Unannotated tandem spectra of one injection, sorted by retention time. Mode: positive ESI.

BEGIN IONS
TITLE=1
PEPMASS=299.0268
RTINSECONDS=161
120.042 71
137.043 67
148.049 414
183.924 63
184.008 320
185.025 72
192.963 56
257.248 100
258.245 76
299.027 999
END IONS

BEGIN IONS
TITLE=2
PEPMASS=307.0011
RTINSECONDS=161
112.040 138
223.030 94
229.171 108
241.839 63
264.895 59
267.160 104
306.999 999
END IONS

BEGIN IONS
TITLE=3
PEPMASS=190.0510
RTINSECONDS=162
123.963 430
167.982 173
172.039 853
190.047 999
END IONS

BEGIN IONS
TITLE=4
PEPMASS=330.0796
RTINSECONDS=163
108.041 73
156.012 590
157.011 37
184.001 37
285.018 999
286.028 124
287.016 231
297.158 33
END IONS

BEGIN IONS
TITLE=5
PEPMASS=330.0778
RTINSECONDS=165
92.074 42
108.042 116
156.009 305
156.035 66
157.011 49
210.944 43
285.020 999
285.155 38
286.021 120
287.014 105
END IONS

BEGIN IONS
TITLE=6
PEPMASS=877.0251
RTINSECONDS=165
285.023 44
307.001 999
308.002 109
308.998 415
310.005 70
591.011 46
592.991 63
END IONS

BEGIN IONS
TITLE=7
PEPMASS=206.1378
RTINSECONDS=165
85.064 109
103.073 115
126.999 189
188.132 137
206.137 999
END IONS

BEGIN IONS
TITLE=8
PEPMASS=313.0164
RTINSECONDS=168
98.983 74
136.037 183
148.058 153
157.109 153
184.004 388
185.007 169
249.036 72
274.060 77
296.999 79
313.014 999
END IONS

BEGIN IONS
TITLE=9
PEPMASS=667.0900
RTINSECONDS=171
309.958 297
338.020 190
352.935 177
354.327 227
377.874 151
415.953 245
451.751 266
590.821 149
622.019 999
623.036 347
END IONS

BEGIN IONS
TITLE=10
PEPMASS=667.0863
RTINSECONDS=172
270.917 117
330.931 115
370.218 93
412.008 96
413.192 136
458.961 93
511.206 118
519.132 132
622.028 999
623.027 144
END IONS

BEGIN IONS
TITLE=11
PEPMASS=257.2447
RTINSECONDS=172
151.145 156
170.982 134
204.998 158
217.985 54
238.122 109
240.243 243
257.243 999
END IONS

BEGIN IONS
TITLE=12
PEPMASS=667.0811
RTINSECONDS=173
225.962 80
274.937 93
295.200 59
361.067 97
368.898 77
428.061 142
455.998 79
582.651 66
622.031 999
623.031 133
END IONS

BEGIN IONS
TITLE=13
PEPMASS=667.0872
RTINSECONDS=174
226.948 90
269.996 96
288.931 123
393.976 90
477.941 98
490.138 90
496.007 135
622.036 999
623.043 130
624.021 91
END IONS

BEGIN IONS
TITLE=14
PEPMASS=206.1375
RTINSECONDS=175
102.060 138
103.075 333
113.063 177
170.113 64
187.958 101
188.121 117
195.037 189
206.135 999
END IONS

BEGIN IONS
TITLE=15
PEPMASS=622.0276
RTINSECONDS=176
193.974 31
345.816 36
393.970 58
395.959 34
475.989 46
477.990 102
539.997 57
558.016 39
619.744 46
622.031 999
END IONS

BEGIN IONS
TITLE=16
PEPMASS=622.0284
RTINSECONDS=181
269.937 68
287.950 52
306.923 40
329.958 47
373.964 45
393.978 100
395.976 57
475.998 44
519.452 43
622.032 999
END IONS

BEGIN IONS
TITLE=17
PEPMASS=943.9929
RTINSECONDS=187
143.054 119
269.059 129
474.789 115
532.876 155
633.574 116
728.081 128
742.790 129
774.259 119
875.058 118
943.988 999
END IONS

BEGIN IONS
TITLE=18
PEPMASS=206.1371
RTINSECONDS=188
76.076 118
161.134 79
170.111 113
171.101 92
186.941 16
188.071 86
206.140 999
END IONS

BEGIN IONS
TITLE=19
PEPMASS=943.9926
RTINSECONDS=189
227.100 119
360.846 142
509.914 142
533.730 190
597.048 115
668.675 134
786.744 131
809.026 165
910.793 124
943.996 999
END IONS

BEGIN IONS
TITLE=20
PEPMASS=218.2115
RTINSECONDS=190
95.018 147
200.197 91
218.210 999
END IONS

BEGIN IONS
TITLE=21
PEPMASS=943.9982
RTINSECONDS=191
209.053 131
598.002 137
643.871 134
661.876 121
779.001 129
812.302 229
816.820 129
825.722 137
855.844 110
943.996 999
END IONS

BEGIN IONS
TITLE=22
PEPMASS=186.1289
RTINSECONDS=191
95.083 820
128.949 503
135.984 154
139.077 438
142.086 649
145.104 682
145.944 593
163.113 999
164.115 609
181.127 698
END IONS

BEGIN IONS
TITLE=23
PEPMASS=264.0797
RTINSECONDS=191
198.928 165
240.063 999
END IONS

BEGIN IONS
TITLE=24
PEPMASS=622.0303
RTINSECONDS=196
245.935 32
288.952 44
291.937 32
311.950 32
352.946 41
393.976 51
411.984 37
415.976 35
540.005 197
622.027 999
END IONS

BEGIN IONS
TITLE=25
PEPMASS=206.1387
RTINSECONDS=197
129.949 44
158.994 180
166.958 111
170.119 230
182.040 117
184.947 82
187.118 121
188.132 105
206.141 999
END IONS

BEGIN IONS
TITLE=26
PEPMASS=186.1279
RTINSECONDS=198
99.043 123
120.979 119
126.100 112
127.093 138
128.095 143
143.963 106
145.924 86
163.115 999
164.121 287
181.946 65
END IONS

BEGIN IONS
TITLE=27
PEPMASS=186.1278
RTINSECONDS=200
99.061 97
127.077 99
145.101 260
145.960 100
163.113 999
163.933 97
164.125 141
169.121 114
182.117 94
186.130 433
END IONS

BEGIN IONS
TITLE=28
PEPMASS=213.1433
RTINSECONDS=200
131.928 194
146.043 40
213.143 999
END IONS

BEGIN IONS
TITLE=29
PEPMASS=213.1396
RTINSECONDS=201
125.988 74
129.045 97
131.941 92
135.078 100
147.966 133
149.937 105
165.951 97
179.097 101
195.127 104
213.141 999
END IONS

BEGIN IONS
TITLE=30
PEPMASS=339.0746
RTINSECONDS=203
155.068 138
156.073 51
157.060 40
171.066 31
200.009 35
202.080 29
256.107 31
274.108 33
321.888 40
339.075 999
END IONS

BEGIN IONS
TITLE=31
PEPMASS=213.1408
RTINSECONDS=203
84.957 100
125.984 33
127.040 147
129.046 41
131.927 184
145.039 172
149.942 211
195.132 431
196.148 139
213.141 999
END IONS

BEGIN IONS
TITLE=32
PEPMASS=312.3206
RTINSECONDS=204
109.046 158
156.012 616
156.078 999
157.077 551
218.030 539
231.084 243
245.104 505
247.116 171
288.072 234
288.928 154
END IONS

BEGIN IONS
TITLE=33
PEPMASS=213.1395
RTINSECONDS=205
129.043 942
162.004 999
172.951 693
185.022 681
195.127 670
END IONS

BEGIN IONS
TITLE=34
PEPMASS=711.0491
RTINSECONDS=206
156.079 188
266.965 205
311.082 999
312.084 268
333.057 228
400.982 618
401.981 205
522.117 154
673.074 239
675.079 319
END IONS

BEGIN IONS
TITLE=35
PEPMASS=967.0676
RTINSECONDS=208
321.931 121
327.109 56
545.969 56
677.983 84
790.011 147
920.130 49
921.930 53
922.011 999
923.010 326
924.001 111
END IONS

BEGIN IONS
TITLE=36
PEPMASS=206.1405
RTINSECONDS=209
169.018 999
184.964 794
186.950 219
188.137 972
END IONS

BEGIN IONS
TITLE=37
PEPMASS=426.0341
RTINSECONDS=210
156.086 232
173.148 201
175.022 220
228.114 343
247.051 424
311.007 411
331.216 250
385.339 247
408.107 250
426.030 999
END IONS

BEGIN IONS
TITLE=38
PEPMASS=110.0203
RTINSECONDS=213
89.507 264
89.524 141
98.511 999
99.012 97
100.255 32
END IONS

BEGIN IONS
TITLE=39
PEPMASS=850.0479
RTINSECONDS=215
299.928 188
356.886 174
398.702 217
644.007 217
680.679 148
757.804 156
779.233 182
808.006 999
809.000 232
850.036 658
END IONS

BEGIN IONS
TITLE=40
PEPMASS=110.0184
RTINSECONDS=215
78.000 654
87.003 85
90.008 500
98.016 558
99.016 999
99.946 340
END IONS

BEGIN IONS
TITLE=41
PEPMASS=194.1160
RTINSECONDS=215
93.901 282
135.046 273
181.956 231
194.118 999
END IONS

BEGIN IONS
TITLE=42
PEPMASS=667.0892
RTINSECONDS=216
227.930 181
269.936 136
285.945 129
300.031 131
311.961 190
496.000 168
540.002 133
607.094 153
622.029 999
623.043 459
END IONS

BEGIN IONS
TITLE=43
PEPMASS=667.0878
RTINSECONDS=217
227.927 195
239.246 138
373.961 112
428.043 145
530.597 163
539.995 105
622.032 999
623.028 103
624.029 105
636.042 128
END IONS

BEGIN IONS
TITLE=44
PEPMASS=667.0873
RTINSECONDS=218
274.913 116
341.878 100
508.852 130
540.007 133
558.016 103
569.955 99
586.078 140
622.030 999
622.098 111
623.029 360
END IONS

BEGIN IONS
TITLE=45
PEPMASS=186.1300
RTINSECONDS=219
143.957 171
145.106 364
146.111 231
163.090 159
163.114 999
163.945 161
164.113 155
165.119 176
181.948 142
186.127 512
END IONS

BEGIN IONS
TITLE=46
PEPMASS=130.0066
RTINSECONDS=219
86.025 275
88.980 116
102.013 130
118.009 200
130.007 999
END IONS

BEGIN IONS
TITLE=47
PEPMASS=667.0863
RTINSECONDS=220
252.897 134
396.942 142
411.979 172
420.996 153
477.988 119
492.137 130
582.597 253
606.821 147
622.033 999
649.960 174
END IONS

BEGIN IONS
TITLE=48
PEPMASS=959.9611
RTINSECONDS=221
228.114 974
229.122 999
410.002 762
454.758 862
484.167 637
553.658 575
773.177 699
795.765 787
944.861 724
958.007 575
END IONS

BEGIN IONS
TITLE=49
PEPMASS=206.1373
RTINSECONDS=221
172.474 50
206.137 999
END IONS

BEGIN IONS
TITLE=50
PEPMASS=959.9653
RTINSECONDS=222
207.058 172
273.180 247
335.117 163
399.401 215
605.955 179
628.650 192
850.769 206
869.552 167
885.084 142
959.967 999
END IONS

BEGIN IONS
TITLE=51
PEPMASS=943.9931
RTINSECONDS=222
269.168 127
333.064 89
560.748 138
599.631 103
695.676 89
765.676 157
813.024 174
846.890 121
912.621 132
943.990 999
END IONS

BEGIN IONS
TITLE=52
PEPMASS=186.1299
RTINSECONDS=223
127.975 118
128.955 63
143.957 63
145.107 256
162.820 62
163.115 999
164.112 75
164.186 89
181.102 61
186.128 405
END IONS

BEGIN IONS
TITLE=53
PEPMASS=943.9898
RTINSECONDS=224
140.064 152
559.000 196
569.113 110
644.013 110
701.923 120
739.069 110
779.035 105
783.802 225
901.338 154
943.992 999
END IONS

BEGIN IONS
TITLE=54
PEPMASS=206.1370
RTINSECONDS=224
170.126 190
171.124 70
206.139 999
END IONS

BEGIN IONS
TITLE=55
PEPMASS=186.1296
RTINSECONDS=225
127.093 265
145.104 389
145.181 113
163.078 113
163.114 781
164.113 156
167.137 127
181.130 140
186.129 999
END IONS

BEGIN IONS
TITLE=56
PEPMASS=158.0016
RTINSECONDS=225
106.992 469
116.975 87
125.018 108
158.003 999
END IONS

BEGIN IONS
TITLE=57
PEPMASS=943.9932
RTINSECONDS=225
80.948 103
392.884 107
422.888 86
558.759 101
704.665 76
709.872 101
742.872 73
870.735 94
909.839 77
943.990 999
END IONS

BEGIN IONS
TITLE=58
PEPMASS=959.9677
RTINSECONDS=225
129.049 147
327.985 100
338.935 105
587.013 133
772.896 126
807.287 126
849.003 112
898.894 87
920.974 127
959.969 999
END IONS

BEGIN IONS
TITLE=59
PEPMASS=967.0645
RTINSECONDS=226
321.932 35
431.932 32
595.926 31
677.973 40
789.990 122
922.009 999
923.011 298
924.012 45
END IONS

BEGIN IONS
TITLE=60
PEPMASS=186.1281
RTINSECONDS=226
117.076 104
127.097 122
128.977 103
145.106 207
145.926 138
146.104 91
149.129 86
163.113 999
181.122 130
186.129 600
END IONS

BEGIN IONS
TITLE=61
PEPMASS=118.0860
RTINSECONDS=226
102.054 117
118.084 999
END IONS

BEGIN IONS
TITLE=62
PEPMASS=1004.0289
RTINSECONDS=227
83.021 137
228.118 89
674.759 92
706.374 105
728.946 137
748.500 99
943.994 999
945.005 149
950.115 125
960.536 88
END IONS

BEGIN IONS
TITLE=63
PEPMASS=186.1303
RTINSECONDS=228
99.060 80
127.094 258
128.096 72
142.090 96
145.106 266
145.940 88
163.115 657
168.099 76
181.123 26
186.130 999
END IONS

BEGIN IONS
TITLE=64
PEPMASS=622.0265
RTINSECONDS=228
229.113 34
289.026 29
309.958 31
436.961 30
478.027 56
488.866 43
521.146 34
540.008 112
558.013 60
622.027 999
END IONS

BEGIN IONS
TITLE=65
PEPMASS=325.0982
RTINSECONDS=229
142.063 253
156.017 245
157.015 194
205.078 265
218.967 219
223.117 196
244.087 324
280.903 213
298.921 242
325.097 999
END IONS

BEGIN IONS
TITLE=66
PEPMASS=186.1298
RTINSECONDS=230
107.054 240
127.093 206
141.960 174
146.118 215
158.119 201
163.115 999
163.158 158
168.103 231
174.958 160
180.977 233
END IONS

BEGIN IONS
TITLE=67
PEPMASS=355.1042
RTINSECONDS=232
95.048 270
150.063 243
227.149 227
230.079 254
243.082 307
248.031 222
259.117 940
259.151 395
305.070 999
323.089 449
END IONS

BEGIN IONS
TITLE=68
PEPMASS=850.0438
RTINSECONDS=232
229.131 159
324.930 220
348.977 117
499.929 127
616.692 153
638.572 137
762.886 157
771.063 117
808.005 999
808.119 117
END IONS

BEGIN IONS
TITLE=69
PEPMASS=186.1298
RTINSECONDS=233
111.084 90
127.097 120
142.095 80
144.022 90
145.106 289
163.114 999
186.128 333
END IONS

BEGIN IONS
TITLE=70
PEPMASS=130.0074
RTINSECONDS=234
86.015 174
97.003 45
111.037 69
130.008 999
END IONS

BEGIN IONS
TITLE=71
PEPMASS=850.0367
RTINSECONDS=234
340.790 173
404.739 165
413.114 193
454.949 165
464.949 173
472.835 258
537.141 167
546.697 157
764.837 196
807.995 999
END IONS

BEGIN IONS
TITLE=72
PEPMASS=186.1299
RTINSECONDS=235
79.047 143
93.037 138
127.096 485
142.087 144
145.104 846
147.081 110
163.113 999
169.126 134
181.125 141
186.131 839
END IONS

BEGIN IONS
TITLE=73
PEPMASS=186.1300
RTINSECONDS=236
99.063 122
127.096 70
142.083 96
145.103 90
146.103 88
147.107 80
163.114 999
164.119 127
181.126 465
186.126 273
END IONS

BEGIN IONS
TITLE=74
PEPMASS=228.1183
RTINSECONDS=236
101.002 129
172.098 73
186.953 136
200.114 120
228.119 999
END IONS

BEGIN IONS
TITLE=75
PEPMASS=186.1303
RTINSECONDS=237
97.107 72
105.058 77
126.037 78
127.092 198
145.100 330
146.105 118
163.114 999
164.122 220
181.125 197
186.131 649
END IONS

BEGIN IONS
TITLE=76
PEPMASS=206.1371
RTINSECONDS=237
80.946 129
122.991 129
188.125 144
206.139 999
END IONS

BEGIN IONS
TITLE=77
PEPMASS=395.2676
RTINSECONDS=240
118.086 999
119.088 166
153.053 55
206.968 84
210.810 58
222.913 64
278.193 103
292.847 55
349.120 52
372.990 55
END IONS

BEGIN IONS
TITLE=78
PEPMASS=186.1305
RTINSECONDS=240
98.988 233
102.036 238
127.093 666
145.104 418
146.105 341
158.180 315
163.115 812
181.125 202
182.123 297
186.128 999
END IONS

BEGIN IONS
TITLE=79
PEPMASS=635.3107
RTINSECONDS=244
278.188 999
279.195 393
295.188 119
312.123 293
312.157 98
314.129 110
436.903 78
574.032 90
593.189 111
603.050 79
END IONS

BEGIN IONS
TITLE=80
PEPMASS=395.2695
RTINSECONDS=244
118.087 999
118.112 204
151.026 144
243.062 127
291.045 162
307.058 138
337.108 144
377.333 186
393.222 151
393.289 180
END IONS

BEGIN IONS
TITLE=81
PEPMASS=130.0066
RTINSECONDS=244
86.021 135
125.003 173
130.006 999
END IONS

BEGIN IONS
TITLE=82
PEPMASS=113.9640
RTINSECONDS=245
113.960 199
114.092 999
END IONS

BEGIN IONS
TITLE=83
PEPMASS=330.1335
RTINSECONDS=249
149.062 173
153.124 206
186.117 166
240.063 180
252.896 175
254.079 171
265.893 129
284.089 999
285.089 182
302.095 298
END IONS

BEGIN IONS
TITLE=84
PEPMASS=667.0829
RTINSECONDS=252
185.031 101
350.973 144
352.939 116
368.968 101
384.796 166
416.791 125
455.901 188
465.827 125
494.698 149
622.031 999
END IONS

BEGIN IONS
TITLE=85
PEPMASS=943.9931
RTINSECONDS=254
221.157 126
498.851 86
624.612 152
756.805 86
778.726 97
816.112 102
834.268 90
863.522 121
900.895 102
943.999 999
END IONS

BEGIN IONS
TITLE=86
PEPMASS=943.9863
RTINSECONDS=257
140.067 133
500.855 109
538.839 109
689.497 145
734.792 151
813.793 115
818.684 118
835.381 120
892.805 103
943.986 999
END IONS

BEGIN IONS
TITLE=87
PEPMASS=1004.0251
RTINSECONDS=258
158.960 204
170.076 239
400.778 259
404.123 223
516.694 278
556.772 264
672.877 195
943.975 999
945.012 281
979.586 358
END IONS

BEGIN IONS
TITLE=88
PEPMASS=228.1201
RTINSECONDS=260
129.055 735
191.924 999
END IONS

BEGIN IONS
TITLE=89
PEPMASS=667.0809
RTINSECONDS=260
347.955 177
414.148 270
475.979 184
492.970 234
532.124 188
587.056 213
611.005 224
622.029 999
630.009 260
645.937 206
END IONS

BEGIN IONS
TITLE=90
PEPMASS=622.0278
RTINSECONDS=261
162.965 48
206.971 53
248.928 59
337.023 56
367.935 45
393.968 133
434.962 62
477.986 93
540.005 212
622.031 999
END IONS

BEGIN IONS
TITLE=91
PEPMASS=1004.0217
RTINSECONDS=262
143.057 157
228.117 85
528.469 72
771.321 89
835.061 103
862.190 136
891.369 88
943.886 69
944.004 999
944.974 218
END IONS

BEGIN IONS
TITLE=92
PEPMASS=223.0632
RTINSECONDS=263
139.961 487
199.993 134
208.028 932
209.010 571
223.063 999
END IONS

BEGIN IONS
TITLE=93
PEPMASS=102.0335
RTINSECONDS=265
82.023 402
90.526 999
97.025 77
END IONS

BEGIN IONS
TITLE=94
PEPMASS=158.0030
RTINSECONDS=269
106.992 999
117.071 142
139.064 118
END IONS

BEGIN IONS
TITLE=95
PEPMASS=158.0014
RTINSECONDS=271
97.003 191
106.979 216
116.972 208
124.999 330
130.964 152
148.015 125
158.000 999
END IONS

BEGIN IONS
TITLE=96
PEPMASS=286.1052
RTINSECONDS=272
214.914 215
223.028 191
223.047 145
229.225 137
239.152 137
244.185 175
246.058 195
268.096 999
269.100 334
270.304 203
END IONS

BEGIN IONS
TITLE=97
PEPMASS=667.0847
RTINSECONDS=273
296.916 157
309.955 338
373.963 169
456.465 164
483.213 162
540.962 179
608.756 201
620.948 157
622.029 999
623.036 201
END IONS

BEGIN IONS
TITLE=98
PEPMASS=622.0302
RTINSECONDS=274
207.986 60
290.997 51
329.972 51
331.959 102
393.955 49
394.957 56
411.975 110
478.977 61
540.011 91
622.033 999
END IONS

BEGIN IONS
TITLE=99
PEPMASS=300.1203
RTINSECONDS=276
109.099 33
128.956 33
184.107 51
212.106 106
223.920 40
268.096 999
269.098 240
270.104 32
287.113 44
300.121 86
END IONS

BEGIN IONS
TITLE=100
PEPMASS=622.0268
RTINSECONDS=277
322.104 999
323.107 201
324.112 50
622.029 163
END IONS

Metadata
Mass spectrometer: maXis
Preparation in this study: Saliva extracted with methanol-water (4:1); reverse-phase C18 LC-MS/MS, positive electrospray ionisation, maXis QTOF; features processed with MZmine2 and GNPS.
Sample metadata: method: C18 reverse phase, ESI positive, maXis; run type: pooled QC
Data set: Children Saliva
